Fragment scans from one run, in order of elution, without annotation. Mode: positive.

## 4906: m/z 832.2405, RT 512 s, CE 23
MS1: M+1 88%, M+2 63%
#1 355.0699	100.00
#2 299.0616	28.83
#3 184.0733	18.91
#4 239.0948	15.97
#5 429.0886	15.42
#6 415.0366	14.71
#7 221.0844	14.69
#8 281.0512	11.80
#9 503.1056	9.50
#10 398.3347	6.70

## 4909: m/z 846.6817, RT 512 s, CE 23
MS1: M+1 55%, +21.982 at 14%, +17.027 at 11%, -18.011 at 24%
#1 547.3990	100.00
#2 846.6833	90.33
#3 661.6120	79.74
#4 549.4146	58.25
#5 601.5186	58.15
#6 267.1592	34.94
#7 603.5348	32.71
#8 811.6439	31.05
#9 227.1274	11.10
#10 184.0730	10.52

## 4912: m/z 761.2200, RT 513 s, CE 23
#1 184.0732	100.00
#2 185.0771	4.64
#3 299.0620	2.53
#4 506.1056	2.44
#5 300.0626	2.37
#6 430.0897	1.92
#7 431.0845	1.73
#8 301.0587	1.47
#9 281.0509	1.41
#10 505.1042	1.31

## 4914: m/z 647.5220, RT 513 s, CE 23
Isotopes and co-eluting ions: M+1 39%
#1 647.5212	100.00

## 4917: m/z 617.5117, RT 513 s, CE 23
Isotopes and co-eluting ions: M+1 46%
#1 617.5107	100.00

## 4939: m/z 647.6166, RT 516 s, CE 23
#1 647.5212	100.00

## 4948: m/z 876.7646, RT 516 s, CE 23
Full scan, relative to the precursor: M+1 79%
#1 102.1277	100.00
#2 184.0731	8.78
#3 691.6487	3.59
#4 876.7689	3.16
#5 808.5775	3.02
#6 103.1311	2.11
#7 809.5898	2.04
#8 735.6246	1.92
#9 247.2769	1.33
#10 164.1995	1.31

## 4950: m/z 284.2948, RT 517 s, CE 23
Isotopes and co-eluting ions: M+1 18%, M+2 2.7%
#1 284.2946	100.00

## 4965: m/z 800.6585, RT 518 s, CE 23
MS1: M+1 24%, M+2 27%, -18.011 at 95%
#1 184.0732	100.00
#2 640.5219	9.88
#3 612.4901	4.42
#4 202.0780	3.37
#5 639.5186	3.18
#6 369.3000	2.42
#7 397.3311	2.36
#8 185.0768	1.99
#9 370.3039	1.90
#10 660.6004	1.65

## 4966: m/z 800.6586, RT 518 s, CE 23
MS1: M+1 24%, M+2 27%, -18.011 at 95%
#1 184.0732	100.00
#2 639.5190	61.33
#3 800.6510	28.44
#4 611.4878	24.72
#5 369.2999	24.27
#6 397.3312	23.16
#7 659.5944	9.92
#8 202.0775	5.96
#9 503.3727	5.48
#10 102.1276	4.41

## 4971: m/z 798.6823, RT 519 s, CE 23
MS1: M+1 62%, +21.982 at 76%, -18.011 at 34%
#1 184.0732	100.00
#2 102.1278	14.75
#3 577.5191	8.77
#4 467.3717	7.44
#5 265.2722	7.21
#6 493.3853	7.09
#7 763.6327	6.05
#8 525.4102	5.26
#9 551.5036	5.20
#10 481.3920	4.25

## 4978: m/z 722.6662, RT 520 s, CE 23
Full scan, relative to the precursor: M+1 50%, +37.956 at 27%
#1 102.1277	100.00
#2 202.0778	52.00
#3 722.6562	44.29
#4 663.4562	17.75
#5 184.0736	15.95
#6 621.6235	11.38
#7 203.0821	10.69
#8 438.2954	9.75
#9 171.8496	9.38
#10 640.8992	8.59

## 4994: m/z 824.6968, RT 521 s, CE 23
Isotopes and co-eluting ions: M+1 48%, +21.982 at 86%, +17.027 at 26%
#1 184.0733	100.00
#2 102.1277	44.09
#3 493.3890	21.19
#4 603.5341	11.34
#5 507.4030	9.43
#6 765.6006	8.65
#7 757.6355	6.63
#8 789.6602	5.21
#9 475.3771	4.96
#10 579.5255	4.39

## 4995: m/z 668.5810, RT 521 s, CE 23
#1 644.5902	100.00
#2 507.4402	86.91
#3 369.3000	57.13
#4 650.6447	41.04
#5 392.3088	28.76
#6 626.5793	20.72
#7 391.3062	19.85
#8 171.0141	10.08
#9 390.2946	6.90
#10 153.0038	6.89

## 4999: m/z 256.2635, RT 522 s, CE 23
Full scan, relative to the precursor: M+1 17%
#1 256.2633	100.00
#2 256.1850	0.77

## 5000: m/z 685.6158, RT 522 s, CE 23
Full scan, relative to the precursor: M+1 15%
#1 643.5873	100.00
#2 430.0891	99.71
#3 429.0883	62.21
#4 431.0861	49.49
#5 355.0695	39.09
#6 356.0700	36.57
#7 359.0281	32.20
#8 360.0290	22.89
#9 391.3062	19.48
#10 221.0838	17.61

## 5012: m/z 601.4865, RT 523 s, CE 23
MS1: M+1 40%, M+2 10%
#1 601.4832	100.00
#2 229.0014	4.55
#3 281.1057	4.16
#4 267.0897	2.58
#5 297.1005	2.08
#6 449.2917	1.72
#7 283.0839	1.55
#8 213.0058	1.38
#9 435.2767	0.98
#10 197.0105	0.67

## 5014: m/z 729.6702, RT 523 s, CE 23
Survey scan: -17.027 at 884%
#1 184.0733	100.00
#2 102.1278	37.50
#3 339.2888	21.68
#4 213.1849	13.73
#5 453.3936	12.73
#6 537.4879	12.46
#7 397.3311	12.26
#8 674.7006	11.93
#9 532.3635	9.95
#10 78.8699	9.90

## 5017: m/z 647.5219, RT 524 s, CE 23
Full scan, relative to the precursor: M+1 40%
#1 647.5209	100.00

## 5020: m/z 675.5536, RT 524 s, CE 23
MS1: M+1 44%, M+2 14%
#1 675.5527	100.00

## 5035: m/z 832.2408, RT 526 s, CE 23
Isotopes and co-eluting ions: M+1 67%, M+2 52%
#1 355.0699	100.00
#2 184.0732	25.66
#3 299.0619	24.72
#4 429.0893	16.82
#5 239.0948	15.54
#6 221.0843	14.99
#7 415.0366	13.59
#8 281.0505	11.21
#9 359.0278	8.95
#10 503.1089	8.87

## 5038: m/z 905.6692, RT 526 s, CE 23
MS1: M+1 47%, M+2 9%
#1 837.6818	100.00
#2 778.6077	51.07
#3 838.6865	7.59
#4 654.6155	4.61
#5 102.1279	3.09
#6 779.6104	2.81
#7 184.0738	1.26
#8 532.4055	1.22
#9 531.4045	1.17

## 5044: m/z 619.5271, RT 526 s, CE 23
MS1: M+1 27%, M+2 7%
#1 619.5314	100.00
#2 321.2788	1.69
#3 323.2946	0.76
#4 322.2830	0.75
#5 250.2531	0.69
#6 254.8102	0.57
#7 481.0352	0.55
#8 74.9158	0.52

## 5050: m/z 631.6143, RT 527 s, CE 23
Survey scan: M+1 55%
#1 338.3417	100.00
#2 282.2790	90.23
#3 631.6183	80.66
#4 350.3417	41.75
#5 294.2794	21.41
#6 321.3152	14.75
#7 265.2530	11.14
#8 614.5894	9.31
#9 247.2422	5.92
#10 95.0858	5.09

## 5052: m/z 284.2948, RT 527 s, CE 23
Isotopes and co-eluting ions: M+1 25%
#1 284.2946	100.00

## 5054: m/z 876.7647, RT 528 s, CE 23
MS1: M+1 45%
#1 102.1276	100.00
#2 184.0734	20.13
#3 691.6502	8.17
#4 735.6270	3.68
#5 601.5176	3.19
#6 778.6071	2.55
#7 808.5854	2.29
#8 474.3803	1.59
#9 690.6512	1.47
#10 216.7960	1.43

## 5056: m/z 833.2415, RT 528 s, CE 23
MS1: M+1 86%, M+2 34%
#1 355.0700	100.00
#2 356.0707	67.77
#3 299.0618	30.32
#4 221.0847	20.08
#5 239.0951	19.51
#6 415.0358	16.59
#7 184.0732	13.55
#8 300.0619	12.73
#9 281.0505	12.47
#10 416.0362	11.88

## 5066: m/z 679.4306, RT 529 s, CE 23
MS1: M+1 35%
#1 511.2428	100.00
#2 567.3054	35.84
#3 623.3677	6.54
#4 455.1811	2.27
#5 567.3618	1.83
#6 512.2463	1.66
#7 184.0740	1.32
#8 428.4006	1.05

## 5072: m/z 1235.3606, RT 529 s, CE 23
#1 355.0698	100.00
#2 356.0705	51.27
#3 429.0885	50.68
#4 237.0791	50.59
#5 357.0674	34.28
#6 371.1015	30.40
#7 299.0617	27.76
#8 359.0284	24.63
#9 430.0889	22.14
#10 431.0867	20.01

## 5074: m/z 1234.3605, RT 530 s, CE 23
#1 355.0700	100.00
#2 429.0887	58.79
#3 237.0793	35.60
#4 371.1008	28.86
#5 359.0285	28.69
#6 299.0614	24.44
#7 341.0175	15.44
#8 281.0511	11.20
#9 445.1196	8.41
#10 239.0949	8.17

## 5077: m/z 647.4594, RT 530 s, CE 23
#1 647.5204	100.00
#2 647.4583	10.77

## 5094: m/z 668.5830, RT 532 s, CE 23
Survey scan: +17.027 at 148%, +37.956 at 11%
#1 507.4401	100.00
#2 644.5898	82.13
#3 369.2999	54.44
#4 650.6441	30.42
#5 392.3086	27.25
#6 626.5782	15.80
#7 391.3062	15.56
#8 171.0140	13.90
#9 390.2943	7.15
#10 643.5869	5.84

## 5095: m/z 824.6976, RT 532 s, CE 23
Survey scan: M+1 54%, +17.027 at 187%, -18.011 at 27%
#1 184.0733	100.00
#2 493.3883	89.51
#3 102.1277	67.79
#4 164.0083	51.59
#5 507.4043	43.47
#6 781.5711	43.17
#7 765.5804	35.91
#8 603.5342	35.60
#9 683.5944	31.39
#10 757.6306	25.12

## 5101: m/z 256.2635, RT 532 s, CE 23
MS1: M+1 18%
#1 256.2633	100.00
#2 256.1863	0.78

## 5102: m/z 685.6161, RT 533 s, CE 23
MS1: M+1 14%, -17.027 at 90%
#1 430.0895	100.00
#2 643.5873	93.60
#3 429.0887	58.40
#4 431.0875	47.46
#5 355.0701	39.16
#6 356.0704	39.04
#7 359.0283	27.25
#8 625.5760	23.44
#9 239.0949	20.45
#10 391.3062	20.03

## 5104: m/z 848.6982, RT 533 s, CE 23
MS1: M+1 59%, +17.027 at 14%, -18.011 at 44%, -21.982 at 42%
#1 604.5371	100.00
#2 550.4174	95.75
#3 549.4146	62.99
#4 814.6610	51.22
#5 267.1585	49.66
#6 603.5328	36.52
#7 548.4008	34.79
#8 547.4016	22.38
#9 102.1279	21.19
#10 552.4375	20.35

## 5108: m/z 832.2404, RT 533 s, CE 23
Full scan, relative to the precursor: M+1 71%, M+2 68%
#1 355.0700	100.00
#2 357.0677	71.88
#3 356.0706	54.15
#4 299.0619	37.99
#5 239.0950	30.15
#6 747.4897	26.73
#7 221.0842	18.69
#8 281.0511	16.37
#9 301.0590	15.20
#10 431.0864	14.49

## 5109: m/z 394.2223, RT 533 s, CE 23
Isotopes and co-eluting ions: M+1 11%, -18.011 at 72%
#1 209.1172	100.00
#2 202.0659	32.37
#3 292.2549	23.32
#4 322.1407	20.47
#5 297.7848	20.20
#6 332.7641	19.75

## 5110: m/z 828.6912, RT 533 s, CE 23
#1 687.6281	100.00
#2 667.5504	31.69
#3 184.0733	28.71
#4 639.5186	24.67
#5 397.3312	17.33
#6 425.3629	7.46
#7 369.2995	6.70
#8 688.6322	6.29
#9 102.1276	4.32
#10 611.4877	4.02

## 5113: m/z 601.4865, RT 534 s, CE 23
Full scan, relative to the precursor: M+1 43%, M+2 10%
#1 601.4838	100.00
#2 281.1055	5.20
#3 229.0014	3.85
#4 297.0997	2.55
#5 252.2682	2.38
#6 267.0891	1.84
#7 283.0835	1.68
#8 435.2766	1.61
#9 213.0062	1.17
#10 449.2926	1.06

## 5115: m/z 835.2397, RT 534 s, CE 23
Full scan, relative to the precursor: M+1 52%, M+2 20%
#1 357.0675	100.00
#2 355.0695	96.89
#3 356.0704	90.67
#4 358.0677	47.08
#5 776.5916	43.12
#6 747.4896	38.82
#7 299.0612	34.27
#8 239.0949	32.93
#9 300.0621	29.37
#10 221.0842	26.13

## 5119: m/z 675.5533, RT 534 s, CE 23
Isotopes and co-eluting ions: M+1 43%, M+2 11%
#1 675.5525	100.00
#2 264.2684	0.63

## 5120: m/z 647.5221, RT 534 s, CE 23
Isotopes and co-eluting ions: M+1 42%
#1 647.5186	100.00
#2 264.2688	0.99

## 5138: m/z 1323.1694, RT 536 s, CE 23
#1 670.6104	100.00
#2 675.5524	24.83
#3 481.4250	6.82
#4 509.4562	6.41
#5 671.6148	5.72
#6 676.5534	3.46
#7 453.3934	3.09
#8 781.9918	2.22
#9 1270.0659	2.21
#10 148.0980	1.95

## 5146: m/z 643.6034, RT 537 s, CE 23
#1 482.4285	100.00
#2 454.3968	46.92
#3 481.4255	31.84
#4 426.3659	25.95
#5 453.3936	23.90
#6 370.3045	19.73
#7 510.4589	19.03
#8 398.3352	17.69
#9 425.3613	16.30
#10 369.2998	15.14

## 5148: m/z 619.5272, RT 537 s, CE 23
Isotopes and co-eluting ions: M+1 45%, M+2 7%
#1 619.5267	100.00

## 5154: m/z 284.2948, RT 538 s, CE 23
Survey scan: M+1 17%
#1 284.2946	100.00

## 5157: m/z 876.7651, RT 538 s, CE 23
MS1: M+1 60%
#1 102.1277	100.00
#2 184.0733	37.08
#3 735.6252	11.49
#4 691.6509	9.52
#5 808.5813	3.11
#6 833.6020	2.84
#7 601.5186	2.79
#8 103.1310	2.40
#9 735.5550	1.72
#10 487.4352	1.69

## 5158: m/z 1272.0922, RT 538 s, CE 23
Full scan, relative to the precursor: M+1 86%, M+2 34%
#1 675.5527	100.00
#2 619.5295	14.37
#3 676.5563	7.17
#4 1078.2072	1.21

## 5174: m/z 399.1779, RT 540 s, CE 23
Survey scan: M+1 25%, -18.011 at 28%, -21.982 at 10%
#1 399.1779	100.00
#2 134.1174	2.15
#3 381.3555	1.63
#4 380.3531	1.30
#5 57.0700	1.24
#6 387.4169	0.83
#7 376.0465	0.76
#8 323.9884	0.70
#9 156.1470	0.70

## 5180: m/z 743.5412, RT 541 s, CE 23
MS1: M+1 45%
#1 675.5528	100.00
#2 743.5385	6.45
#3 554.4492	3.24
#4 676.5577	2.92
#5 582.4830	2.76
#6 88.1121	2.75
#7 553.4489	1.65
#8 526.4231	1.61
#9 509.0182	1.45
#10 223.7571	1.30

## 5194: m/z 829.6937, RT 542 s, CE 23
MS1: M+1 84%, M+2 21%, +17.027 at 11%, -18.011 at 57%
#1 184.0733	100.00
#2 668.5536	31.23
#3 640.5225	20.47
#4 398.3342	9.72
#5 397.3317	8.53
#6 667.5508	7.96
#7 797.6268	6.67
#8 639.5189	5.76
#9 688.6302	5.00
#10 426.3670	4.91

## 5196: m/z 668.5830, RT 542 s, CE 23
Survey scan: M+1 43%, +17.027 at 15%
#1 644.5901	100.00
#2 507.4404	72.46
#3 650.6436	65.82
#4 369.2999	52.49
#5 392.3086	32.86
#6 391.3052	28.98
#7 171.0140	12.61
#8 626.5776	12.55
#9 643.5882	9.65
#10 153.0036	6.92

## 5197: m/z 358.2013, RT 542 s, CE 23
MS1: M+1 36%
#1 191.1066	100.00
#2 358.2022	43.30

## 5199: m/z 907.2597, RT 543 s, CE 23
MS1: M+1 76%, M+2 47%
#1 355.0699	100.00
#2 429.0883	97.90
#3 430.0893	77.73
#4 356.0706	56.98
#5 221.0843	33.69
#6 239.0949	28.98
#7 359.0292	28.76
#8 299.0616	28.47
#9 184.0733	24.68
#10 102.1276	19.89

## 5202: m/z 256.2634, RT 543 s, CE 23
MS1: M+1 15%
#1 256.2633	100.00

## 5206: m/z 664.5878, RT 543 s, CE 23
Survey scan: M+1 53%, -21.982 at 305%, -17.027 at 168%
#1 609.3966	100.00
#2 553.3327	49.51
#3 552.3317	36.65
#4 497.2751	24.23
#5 72.0403	20.64
#6 342.3077	20.06

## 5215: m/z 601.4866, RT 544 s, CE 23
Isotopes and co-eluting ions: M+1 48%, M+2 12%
#1 601.4827	100.00
#2 229.0013	4.40
#3 281.1058	4.05
#4 297.1009	2.50
#5 267.0886	2.17
#6 449.2907	1.50
#7 283.0833	1.30
#8 197.0110	1.02
#9 519.3689	0.99
#10 435.2764	0.92

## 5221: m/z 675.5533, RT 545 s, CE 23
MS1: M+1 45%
#1 675.5521	100.00

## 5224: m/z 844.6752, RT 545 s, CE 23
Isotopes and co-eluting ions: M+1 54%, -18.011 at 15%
#1 184.0733	100.00
#2 844.6782	31.79
#3 545.4199	12.38
#4 547.4357	10.35
#5 601.5192	8.03
#6 659.5947	5.43
#7 703.6489	1.84
#8 185.0767	1.78
#9 209.1539	1.74

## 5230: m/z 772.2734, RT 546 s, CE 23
#1 295.1034	100.00
#2 221.0842	96.55
#3 239.0947	84.88
#4 369.1217	84.58
#5 184.0733	83.11
#6 225.0429	39.54
#7 299.0620	26.67
#8 551.5024	26.14
#9 498.3867	18.04
#10 149.0449	12.71

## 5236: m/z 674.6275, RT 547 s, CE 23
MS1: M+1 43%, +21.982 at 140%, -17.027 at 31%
#1 262.2523	100.00
#2 484.4335	73.79
#3 660.6105	64.24
#4 483.4315	56.96
#5 457.4074	55.99
#6 89.0596	48.44
#7 291.9923	48.32
#8 282.9594	47.30
#9 512.4636	44.21
#10 627.2055	42.37

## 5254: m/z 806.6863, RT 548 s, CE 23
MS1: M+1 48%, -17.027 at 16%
#1 507.4040	100.00
#2 533.4204	84.81
#3 577.5183	45.58
#4 676.5565	41.36
#5 102.1276	17.49
#6 603.5356	14.66
#7 774.6309	13.96
#8 505.3880	10.67
#9 184.0732	8.06
#10 506.3936	7.70

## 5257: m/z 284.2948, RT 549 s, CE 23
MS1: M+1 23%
#1 284.2946	100.00
#2 252.1152	0.64

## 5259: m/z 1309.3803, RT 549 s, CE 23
#1 355.0697	100.00
#2 237.0789	47.22
#3 429.0886	37.55
#4 356.0701	36.74
#5 359.0285	33.79
#6 357.0670	27.15
#7 299.0615	26.73
#8 371.1011	24.04
#9 430.0886	22.99
#10 431.0865	17.40

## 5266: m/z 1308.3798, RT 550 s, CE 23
#1 355.0697	100.00
#2 237.0792	43.33
#3 429.0884	43.19
#4 359.0283	33.57
#5 299.0618	27.59
#6 371.1013	22.13
#7 281.0508	14.09
#8 341.0172	12.27
#9 675.5557	10.89
#10 221.0844	9.62

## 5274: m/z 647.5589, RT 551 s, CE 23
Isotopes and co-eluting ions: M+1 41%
#1 647.5617	100.00
#2 202.0658	0.61

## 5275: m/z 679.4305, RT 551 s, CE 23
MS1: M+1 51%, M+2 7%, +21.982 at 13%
#1 511.2427	100.00
#2 567.3054	40.82
#3 623.3676	8.08
#4 397.3315	3.10
#5 512.2466	2.05
#6 455.1767	1.53
#7 568.3090	1.19
#8 535.4722	1.14

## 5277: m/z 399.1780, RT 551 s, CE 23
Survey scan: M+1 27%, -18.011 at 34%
#1 399.1775	100.00
#2 134.1174	2.03
#3 381.3564	1.43
#4 116.1069	1.31
#5 57.0699	1.24
#6 128.1149	0.88
#7 127.1119	0.87
#8 380.3521	0.86
#9 81.0697	0.69
#10 189.2388	0.68

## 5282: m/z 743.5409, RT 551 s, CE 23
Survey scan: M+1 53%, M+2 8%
#1 675.5532	100.00
#2 743.5485	7.52
#3 88.1122	4.19
#4 676.5569	3.36
#5 202.0888	1.98
#6 89.1156	1.46
#7 285.2089	1.38
#8 184.0741	1.38
#9 666.8532	1.20
#10 109.1011	1.15

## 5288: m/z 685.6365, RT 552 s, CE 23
#1 643.5870	100.00
#2 430.0894	70.12
#3 429.0883	51.03
#4 431.0867	44.95
#5 685.6346	38.57
#6 355.0699	35.74
#7 391.3058	32.28
#8 356.0707	26.44
#9 359.0279	25.32
#10 625.5767	21.24

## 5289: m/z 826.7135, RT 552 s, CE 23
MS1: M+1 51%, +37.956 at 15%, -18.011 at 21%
#1 184.0732	100.00
#2 493.3891	42.99
#3 495.4045	41.47
#4 605.5500	36.50
#5 507.4059	27.27
#6 202.0890	22.02
#7 547.4335	15.70
#8 791.6773	14.64
#9 553.4451	14.33
#10 475.3799	14.25

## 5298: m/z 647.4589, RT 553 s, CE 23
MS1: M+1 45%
#1 647.4581	100.00
#2 441.2914	0.88

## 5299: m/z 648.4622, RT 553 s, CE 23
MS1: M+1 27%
#1 648.4615	100.00
#2 442.2933	0.80

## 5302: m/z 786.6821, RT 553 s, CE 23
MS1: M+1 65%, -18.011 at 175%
#1 184.0733	100.00
#2 481.3888	26.81
#3 192.1384	15.97
#4 551.5051	13.79
#5 467.3730	4.40
#6 248.1654	3.31
#7 577.5183	3.31
#8 185.0771	3.20
#9 504.4048	3.17
#10 768.6472	3.14

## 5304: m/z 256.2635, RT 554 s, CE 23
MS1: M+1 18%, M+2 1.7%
#1 256.2632	100.00

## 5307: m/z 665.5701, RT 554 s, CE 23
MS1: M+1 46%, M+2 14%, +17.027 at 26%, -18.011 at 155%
#1 665.5693	100.00
#2 609.3952	4.78
#3 553.3361	2.70
#4 497.2727	1.50
#5 552.3287	1.29
#6 329.3810	0.94
#7 100.8504	0.89
#8 275.8943	0.84

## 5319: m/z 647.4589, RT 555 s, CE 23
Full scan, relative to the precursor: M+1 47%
#1 442.2924	100.00
#2 443.2974	70.95
#3 219.8042	50.98
#4 152.1642	49.17
#5 320.7250	48.27
#6 225.8568	46.19

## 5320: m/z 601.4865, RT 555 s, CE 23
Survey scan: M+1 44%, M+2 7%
#1 601.4836	100.00
#2 281.1053	4.61
#3 229.0013	3.95
#4 283.0835	2.20
#5 267.0894	1.84
#6 297.1001	1.82
#7 250.2518	1.51
#8 449.2908	1.50
#9 435.2770	1.21
#10 451.2722	1.15

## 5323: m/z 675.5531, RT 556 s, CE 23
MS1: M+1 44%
#1 675.5525	100.00

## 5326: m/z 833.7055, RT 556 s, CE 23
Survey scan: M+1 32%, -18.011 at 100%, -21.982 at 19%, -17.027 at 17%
#1 534.4234	100.00
#2 533.4188	62.50
#3 604.5378	42.31
#4 560.4387	40.94
#5 536.4393	37.67
#6 692.6537	27.98
#7 355.0690	26.22
#8 576.5059	25.56
#9 747.4921	24.28
#10 356.0709	23.01

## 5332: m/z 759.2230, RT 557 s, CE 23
#1 184.0733	100.00
#2 299.0621	31.23
#3 504.1082	22.11
#4 300.0621	18.76
#5 415.0368	17.72
#6 430.0900	16.03
#7 429.0876	15.82
#8 416.0374	14.01
#9 281.0519	13.77
#10 102.1279	13.67

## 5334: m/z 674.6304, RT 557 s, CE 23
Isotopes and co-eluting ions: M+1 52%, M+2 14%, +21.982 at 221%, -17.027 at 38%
#1 674.6380	100.00
#2 660.6047	11.28
#3 484.4344	9.52
#4 89.0596	8.44
#5 485.4379	7.39
#6 133.0858	6.62
#7 177.1125	6.53
#8 624.8443	6.37
#9 425.3610	6.33
#10 216.0354	6.15

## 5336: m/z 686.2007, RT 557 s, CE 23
#1 643.5867	100.00
#2 431.0868	55.71
#3 644.5906	47.00
#4 429.0886	33.62
#5 391.3068	26.66
#6 430.0889	23.28
#7 355.0700	20.98
#8 625.5757	18.69
#9 357.0679	17.49
#10 361.0268	13.16

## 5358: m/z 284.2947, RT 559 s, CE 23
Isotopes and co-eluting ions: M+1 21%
#1 284.2945	100.00
#2 252.1147	0.67

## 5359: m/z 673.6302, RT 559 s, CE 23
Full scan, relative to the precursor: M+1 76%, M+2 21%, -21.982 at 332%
#1 673.6295	100.00
#2 512.4658	3.01
#3 484.4354	2.69
#4 511.4626	2.29
#5 483.4310	1.94
#6 455.3990	1.40
#7 659.6069	1.39
#8 456.4033	1.22
#9 510.4610	1.12
#10 482.4295	1.08

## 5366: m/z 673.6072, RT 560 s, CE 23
#1 512.4656	100.00
#2 483.4312	74.43
#3 484.4336	73.93
#4 511.4632	64.38
#5 455.4001	50.14
#6 659.6058	46.77
#7 427.3682	38.10
#8 510.4603	34.55
#9 456.4029	32.01
#10 371.3057	31.46

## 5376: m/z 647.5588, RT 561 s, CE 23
#1 647.5560	100.00
#2 441.2918	23.55

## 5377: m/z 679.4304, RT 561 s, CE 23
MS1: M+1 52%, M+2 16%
#1 511.2426	100.00
#2 567.3047	33.81
#3 623.3654	7.50
#4 397.3317	3.29
#5 535.4722	2.22
#6 265.2718	2.16
#7 455.1788	1.59
#8 507.4389	1.57
#9 660.6644	1.40
#10 512.2459	1.31

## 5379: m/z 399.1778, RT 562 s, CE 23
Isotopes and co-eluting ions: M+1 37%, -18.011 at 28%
#1 399.1777	100.00
#2 134.1175	1.76
#3 381.3566	1.19
#4 127.1118	1.13
#5 116.1067	1.03
#6 380.3537	0.90
#7 249.8736	0.90
#8 57.0700	0.84
#9 128.1155	0.76
#10 275.0919	0.73

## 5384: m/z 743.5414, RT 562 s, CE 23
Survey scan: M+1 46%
#1 675.5529	100.00
#2 743.5461	4.86
#3 88.1121	3.79
#4 676.5587	2.55
#5 725.6343	1.48
#6 467.2132	1.29
#7 354.2439	1.24

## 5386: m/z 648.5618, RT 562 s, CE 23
#1 648.5602	100.00
#2 442.2952	7.12

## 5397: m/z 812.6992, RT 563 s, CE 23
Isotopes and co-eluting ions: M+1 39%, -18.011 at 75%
#1 511.3992	100.00
#2 207.9980	88.62
#3 227.1281	61.82
#4 184.0731	57.96
#5 607.5654	57.57
#6 577.5185	34.62
#7 777.6589	34.16
#8 192.1382	32.64
#9 507.4016	30.83
#10 102.1275	29.15

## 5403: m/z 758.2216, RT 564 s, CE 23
#1 299.0614	100.00
#2 503.1066	86.23
#3 429.0881	79.79
#4 184.0731	79.74
#5 355.0694	39.36
#6 281.0508	38.87
#7 758.2206	36.13
#8 461.3625	34.13
#9 463.3785	33.06
#10 415.0363	32.03

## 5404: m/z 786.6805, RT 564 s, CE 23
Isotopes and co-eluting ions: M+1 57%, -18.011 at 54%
#1 184.0734	100.00
#2 481.3888	40.65
#3 551.5011	18.79
#4 467.3741	9.57
#5 102.1278	6.39
#6 786.6815	5.22
#7 88.1122	4.54
#8 202.0657	4.24
#9 202.0889	3.92
#10 705.6028	3.82

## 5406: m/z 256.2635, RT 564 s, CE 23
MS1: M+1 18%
#1 256.2633	100.00

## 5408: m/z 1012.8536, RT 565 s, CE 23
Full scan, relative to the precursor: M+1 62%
#1 944.7031	100.00
#2 237.0795	78.52
#3 106.8887	60.40
#4 149.1322	59.96
#5 578.2197	58.20
#6 195.8606	53.12
#7 135.9172	51.56
#8 458.4661	50.39

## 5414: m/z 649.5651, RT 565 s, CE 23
#1 649.4651	100.00
#2 649.5649	59.33
#3 648.5613	1.88
#4 648.4642	1.00

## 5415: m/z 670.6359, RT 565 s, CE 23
#1 509.4561	100.00
#2 481.4251	41.46
#3 369.2999	38.40
#4 397.3309	18.44
#5 425.3629	11.61
#6 453.3936	11.42
#7 537.4885	4.51
#8 127.1115	3.43
#9 369.2716	2.35
#10 510.4578	2.22

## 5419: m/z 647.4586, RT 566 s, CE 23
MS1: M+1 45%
#1 647.4584	100.00
#2 441.2917	1.08

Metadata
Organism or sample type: Homo sapiens
MS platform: Thermo Orbitrap Exploris 240
Preparation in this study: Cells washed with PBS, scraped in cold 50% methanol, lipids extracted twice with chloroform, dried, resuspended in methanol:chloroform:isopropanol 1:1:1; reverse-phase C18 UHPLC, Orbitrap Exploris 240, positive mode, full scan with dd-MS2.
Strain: HFF-hTERT fibroblasts
Time: 72 hours post infection
Material: cultured fibroblast cells
Treatment: HCMV infection (TB40/E-GFP)
Sample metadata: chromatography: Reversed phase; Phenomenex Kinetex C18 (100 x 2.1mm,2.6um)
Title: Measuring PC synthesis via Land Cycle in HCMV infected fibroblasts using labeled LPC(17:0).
